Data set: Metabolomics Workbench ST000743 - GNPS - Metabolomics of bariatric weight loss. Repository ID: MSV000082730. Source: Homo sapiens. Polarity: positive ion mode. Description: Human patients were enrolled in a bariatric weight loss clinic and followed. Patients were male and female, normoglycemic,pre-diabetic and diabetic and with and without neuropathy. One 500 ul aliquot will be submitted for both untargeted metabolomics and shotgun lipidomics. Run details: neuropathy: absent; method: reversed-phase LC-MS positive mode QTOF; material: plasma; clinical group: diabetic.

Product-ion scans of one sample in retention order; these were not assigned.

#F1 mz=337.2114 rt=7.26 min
59.063 100
337.214 59

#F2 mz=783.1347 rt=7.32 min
125.001 3
184.074 100
185.078 8
599.533 3
642.560 6
724.553 6
760.574 4

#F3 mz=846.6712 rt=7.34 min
184.074 10
788.618 100
846.665 29

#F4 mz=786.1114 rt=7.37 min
125.000 2
184.073 100
185.076 4

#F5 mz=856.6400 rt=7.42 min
184.074 10
673.512 1
796.650 4
797.494 1
797.534 1
797.637 1
798.639 24
853.895 1
856.648 100

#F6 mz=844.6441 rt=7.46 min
184.073 10
661.548 2
682.630 4
785.543 13
786.602 92
788.614 4
844.633 100

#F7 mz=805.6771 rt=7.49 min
184.073 13
622.492 1
622.617 1
664.578 1
746.501 1
746.604 2
747.609 1
773.634 1
796.669 1
805.671 100

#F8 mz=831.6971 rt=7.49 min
184.073 22
185.076 1
773.654 28
813.684 1
831.694 100

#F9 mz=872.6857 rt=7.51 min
184.073 10
814.634 100

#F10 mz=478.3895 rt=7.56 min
88.113 100
396.421 10
396.444 3
478.395 91

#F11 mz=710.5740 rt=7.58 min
365.292 11
365.314 11
387.314 14
389.308 18
496.264 11
497.283 13
552.316 17
608.396 13
665.456 100
669.464 50
675.535 28
693.524 39
693.554 17
693.583 22

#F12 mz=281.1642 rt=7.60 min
93.031 2
121.025 5
122.033 5
123.034 4
149.023 58
150.026 84
151.029 100
205.087 5
206.089 7
207.092 17
281.167 21

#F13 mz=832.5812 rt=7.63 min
170.130 1
184.074 7
185.075 1
627.540 1
649.517 10
773.510 13
773.614 1
774.519 1
774.635 29
803.128 1
830.035 1
832.586 100

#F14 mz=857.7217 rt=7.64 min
184.073 16
799.669 100
857.726 27

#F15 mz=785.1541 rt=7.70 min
184.074 100
185.073 8
783.149 5

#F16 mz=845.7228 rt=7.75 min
184.073 16
787.591 2
787.670 100
845.718 25

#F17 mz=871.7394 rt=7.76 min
184.073 14
813.685 100
871.737 18

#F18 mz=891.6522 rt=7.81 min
184.073 1
262.053 5
626.590 2
626.614 1
750.583 11
760.585 1
790.618 2
809.655 46
833.643 2
891.658 100

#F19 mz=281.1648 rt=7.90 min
65.041 2
121.030 3
122.031 6
123.034 5
149.023 54
150.027 86
151.029 100
205.095 2
206.092 11
207.094 18
281.164 25

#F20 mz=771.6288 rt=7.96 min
184.072 3
184.083 3
577.518 4
612.573 2
612.599 6
612.626 14
630.593 12
630.623 32
630.662 3
710.579 9
753.611 9
753.636 3
753.658 3
771.621 100

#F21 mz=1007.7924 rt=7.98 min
413.267 72
616.566 16
617.512 92
617.562 17
823.676 5
824.663 3
876.665 3
876.692 5
947.631 5
1007.796 100

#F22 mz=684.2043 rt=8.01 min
147.065 1
207.032 3
221.085 5
223.062 1
266.997 2
281.051 2
295.102 1
341.016 15
355.072 9
400.983 2
429.089 24
445.114 1
475.010 1
684.204 100

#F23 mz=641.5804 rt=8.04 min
338.281 3
339.288 11
340.294 34
341.293 39
342.299 20
604.543 4
605.536 4
606.543 100
624.538 3
624.563 6
641.579 77

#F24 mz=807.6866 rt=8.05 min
184.073 4
387.292 1
600.607 1
624.498 2
624.525 1
624.574 2
624.623 5
624.650 2
666.582 1
747.499 1
748.508 2
748.615 18
790.506 1
807.687 100

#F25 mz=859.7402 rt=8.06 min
184.072 13
801.681 100
859.731 22

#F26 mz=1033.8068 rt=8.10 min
413.267 27
642.578 8
643.525 100
1033.815 66

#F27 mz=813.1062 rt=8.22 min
184.073 100
264.266 7
265.275 3
631.621 5
632.613 8
632.650 6
650.669 4
786.593 4
788.622 8
794.688 5
809.650 6
809.709 3
810.575 4
811.063 8

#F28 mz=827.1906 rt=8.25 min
124.996 3
184.072 34
185.074 4
654.611 13
655.618 6
655.643 3
778.605 19
779.617 21
797.636 4
815.624 2
815.700 90
816.700 100
827.194 38

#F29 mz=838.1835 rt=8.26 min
146.981 2
614.621 2
654.615 67
655.616 50
778.609 100
779.612 93
835.005 2
836.023 4
838.186 25

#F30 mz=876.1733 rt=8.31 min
184.072 100
578.526 4
670.625 5
693.616 4
816.602 29
817.593 15
817.623 6
817.706 64
818.709 7
834.677 6
837.686 24
838.686 15
846.171 25
876.179 73

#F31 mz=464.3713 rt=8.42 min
74.097 100
149.023 6
223.058 12
278.287 3
434.343 33
447.091 7
447.378 14
464.366 73

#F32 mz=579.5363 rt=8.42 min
301.142 100
579.536 58

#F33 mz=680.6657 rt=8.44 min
59.063 14
381.301 2
383.315 5
407.314 5
409.333 2
439.207 2
495.265 8
547.473 1
551.326 11
575.505 8
604.605 5
607.390 14
663.456 40
680.666 100

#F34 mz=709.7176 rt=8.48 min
59.062 1
88.113 19
236.240 1
254.248 1
264.275 1
586.594 2
604.608 16
608.396 2
622.618 7
652.202 1
664.465 2
709.718 100

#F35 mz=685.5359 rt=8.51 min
405.304 1
407.307 1
429.293 1
521.459 1
575.505 2
597.476 3
667.630 1
685.538 100

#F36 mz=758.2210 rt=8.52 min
147.064 1
184.072 19
207.031 1
221.084 2
281.051 13
295.105 1
341.020 5
355.072 4
415.035 4
429.087 7
503.108 10
519.116 1
756.154 1
758.224 100

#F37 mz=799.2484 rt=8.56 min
149.022 19
184.074 70
337.271 24
338.276 25
391.285 48
392.287 44
462.366 16
463.375 17
636.616 12
658.623 17
740.476 13
781.645 13
782.568 11
799.249 100

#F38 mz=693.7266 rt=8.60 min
88.113 41
301.140 35
302.143 44
396.354 27
413.266 54
414.274 77
415.266 88
657.627 18
658.587 65
658.609 21
675.664 34
676.575 23
676.615 30
693.723 100

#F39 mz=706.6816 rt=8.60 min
59.063 6
385.347 5
407.316 2
409.331 4
411.347 2
433.334 3
435.346 3
461.365 3
547.472 14
573.487 4
601.515 3
630.619 2
689.584 2
706.682 100

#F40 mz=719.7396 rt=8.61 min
88.112 30
184.076 7
441.275 4
441.304 6
578.521 6
600.608 5
618.608 8
618.626 9
632.624 11
632.663 6
659.601 7
661.531 15
701.657 5
719.742 100

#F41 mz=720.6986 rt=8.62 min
59.062 4
88.111 1
184.075 1
369.356 1
579.535 14
644.638 3
662.649 1
685.670 1
720.699 100

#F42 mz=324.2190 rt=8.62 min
149.023 41
205.098 11
279.162 45
307.264 17
324.223 100

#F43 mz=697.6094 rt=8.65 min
59.063 11
293.218 1
294.220 1
369.354 4
370.354 5
514.462 1
580.552 1
582.540 4
621.626 1
624.635 1
637.303 1
680.570 1
680.590 1
697.606 100

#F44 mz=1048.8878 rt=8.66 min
413.266 11
658.611 100
1048.891 58

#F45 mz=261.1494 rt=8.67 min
98.977 100
99.980 37
139.999 13
141.009 57
141.041 13
158.990 20
159.039 87
160.029 40
184.075 22

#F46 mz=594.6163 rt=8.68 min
254.283 6
268.297 8
282.314 1
286.305 1
323.338 1
326.335 5
326.349 1
338.332 2
340.360 1
576.607 14
577.561 10
577.610 5
594.611 100

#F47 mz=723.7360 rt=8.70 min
59.063 3
88.113 19
369.350 6
370.354 7
495.272 4
551.327 3
600.597 2
607.391 2
618.627 12
636.633 6
663.453 26
706.462 2
706.491 2
723.730 100

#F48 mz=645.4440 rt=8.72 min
262.248 2
263.253 1
264.263 1
264.273 2
265.268 1
277.212 1
278.288 1
345.159 1
369.338 1
369.356 1
401.228 1
533.315 1
627.641 3
645.444 100

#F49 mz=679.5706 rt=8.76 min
59.063 63
134.094 8
161.128 10
293.208 13
311.229 18
369.353 100
581.549 17
603.637 8
621.632 24
623.387 9
661.653 13
662.475 10
662.651 9
663.471 25

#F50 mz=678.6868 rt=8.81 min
59.062 6
293.301 1
335.256 1
580.539 10
620.638 1
642.647 2
643.581 1
643.657 1
660.657 16
661.458 6
661.671 2
661.711 1
676.572 1
678.688 100

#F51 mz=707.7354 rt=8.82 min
88.112 14
184.072 4
411.348 3
429.234 6
429.249 8
433.340 3
523.472 17
524.474 42
620.637 6
672.588 7
672.675 3
689.642 5
689.665 5
707.735 100

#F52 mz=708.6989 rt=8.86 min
59.063 18
409.331 7
411.346 10
435.348 8
437.363 3
463.383 2
491.413 4
519.444 2
547.472 2
575.501 11
603.535 3
632.633 8
650.647 2
708.695 100

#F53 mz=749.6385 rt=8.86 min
59.063 11
264.268 18
432.355 12
433.354 23
614.629 8
632.635 100
650.646 41

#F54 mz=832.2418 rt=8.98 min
184.071 3
221.086 5
281.050 7
341.024 2
355.072 20
429.099 2
503.107 4
521.466 2
577.125 2
649.514 5
772.612 3
773.506 8
815.676 2
832.241 100

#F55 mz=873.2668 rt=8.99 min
59.061 4
184.072 20
185.074 3
574.490 2
575.515 3
603.546 1
785.582 1
786.600 15
786.635 4
791.595 2
813.599 2
815.707 2
855.740 2
873.273 100

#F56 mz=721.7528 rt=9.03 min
59.063 27
88.112 25
370.358 4
397.274 32
423.375 4
451.211 9
451.229 10
538.497 5
580.536 12
634.641 14
634.662 4
686.617 5
703.859 6
721.752 100

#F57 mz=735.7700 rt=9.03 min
437.364 9
438.367 14
439.373 3
440.384 6
461.367 12
462.367 19
463.381 4
464.387 7
518.426 3
574.490 3
575.503 28
576.508 100
718.615 5
735.767 6

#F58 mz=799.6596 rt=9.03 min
59.063 1
149.023 2
184.073 10
279.158 1
371.379 1
391.285 6
391.307 1
392.294 7
477.407 1
527.397 1
575.517 2
739.572 1
740.498 1
799.659 100

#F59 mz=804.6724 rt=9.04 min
88.113 4
184.076 3
413.267 30
414.271 29
493.429 13
495.439 17
521.456 7
573.499 8
575.507 12
601.521 2
621.486 7
745.485 9
787.634 7
804.680 100

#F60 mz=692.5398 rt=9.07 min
165.091 5
233.132 2
264.175 15
301.141 5
302.144 3
413.266 11
414.271 18
429.376 1
674.655 1
689.561 1
690.297 1
692.543 100
